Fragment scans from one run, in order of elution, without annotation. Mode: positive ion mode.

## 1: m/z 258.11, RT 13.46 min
<x>67.0559 81.0716 86.0982 91.0560 95.0872 104.1088 105.0716 129.0716 131.0875 157.1029</x>
<y>281 378 237 390 259 1000 259 262 492 304</y>

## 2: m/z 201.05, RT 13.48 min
<x>67.0559 69.0714 81.0715 88.0774 93.0716 95.0872 98.9860 109.1031 145.1029 159.1193</x>
<y>1000 591 761 671 479 943 468 476 935 538</y>

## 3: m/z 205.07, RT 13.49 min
<x>55.0557 57.0713 79.0559 83.0505 91.0558 107.0873 121.0302 131.0872 145.1024 149.0249</x>
<y>55 108 99 321 97 233 81 62 71 1000</y>

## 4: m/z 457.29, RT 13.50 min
<x>59.0505 74.0979 89.9759 91.0560 159.0942 168.0832 185.1095 243.0906 385.2053 455.4953</x>
<y>313 388 101 124 106 135 126 111 1000 95</y>

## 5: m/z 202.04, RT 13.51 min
<x>55.0557 67.0559 81.0715 91.0557 95.0873 97.1030 105.0715 131.0870 145.1030 159.1189</x>
<y>499 560 714 388 642 404 602 380 1000 444</y>

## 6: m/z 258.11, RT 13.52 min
<x>67.0560 81.0716 91.0560 95.0874 104.1088 131.0876 157.1032 171.1188 213.1665 258.1126</x>
<y>258 283 319 287 1000 355 277 185 214 203</y>

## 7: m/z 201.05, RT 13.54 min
<x>67.0559 81.0716 88.0775 91.0559 93.0717 95.0874 105.0718 131.0876 145.1031 159.1195</x>
<y>300 424 219 195 220 458 215 252 1000 220</y>

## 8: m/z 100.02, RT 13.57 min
<x>53.0401 55.0558 58.0666 59.0507 69.0351 71.0505 81.0714 83.0508 83.0873 89.9762</x>
<y>68 984 245 108 89 83 361 459 1000 79</y>

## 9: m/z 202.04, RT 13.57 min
<x>55.0559 67.0560 69.0717 79.0560 81.0719 93.0719 95.0875 105.0717 145.1032 159.1191</x>
<y>426 439 352 344 542 389 494 517 1000 360</y>

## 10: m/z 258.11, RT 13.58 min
<x>76.0411 81.0716 95.0872 104.1088 129.0719 131.0873 143.0872 157.1032 171.1188 213.1660</x>
<y>301 280 301 1000 247 447 232 356 251 252</y>

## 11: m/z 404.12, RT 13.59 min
<x>149.0468 150.0466 151.0261 151.0435 152.0259 153.0234 167.0578 360.2419 361.2435 362.2424</x>
<y>1000 331 539 173 150 92 100 336 327 161</y>

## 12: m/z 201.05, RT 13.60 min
<x>67.0560 69.0714 81.0717 88.0775 95.0874 98.9860 105.0718 131.0876 145.1031 159.1192</x>
<y>498 296 508 550 561 316 349 286 1000 395</y>

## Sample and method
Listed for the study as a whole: Bacteria, Fungi
Instrument: Q Exactive Plus
Study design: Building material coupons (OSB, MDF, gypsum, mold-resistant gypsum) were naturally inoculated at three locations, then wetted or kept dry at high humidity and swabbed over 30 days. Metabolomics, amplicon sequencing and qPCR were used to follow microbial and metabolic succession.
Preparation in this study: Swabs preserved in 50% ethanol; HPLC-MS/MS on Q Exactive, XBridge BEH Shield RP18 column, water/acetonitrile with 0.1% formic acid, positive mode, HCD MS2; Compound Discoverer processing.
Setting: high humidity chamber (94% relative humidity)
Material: building material coupon swab
Study: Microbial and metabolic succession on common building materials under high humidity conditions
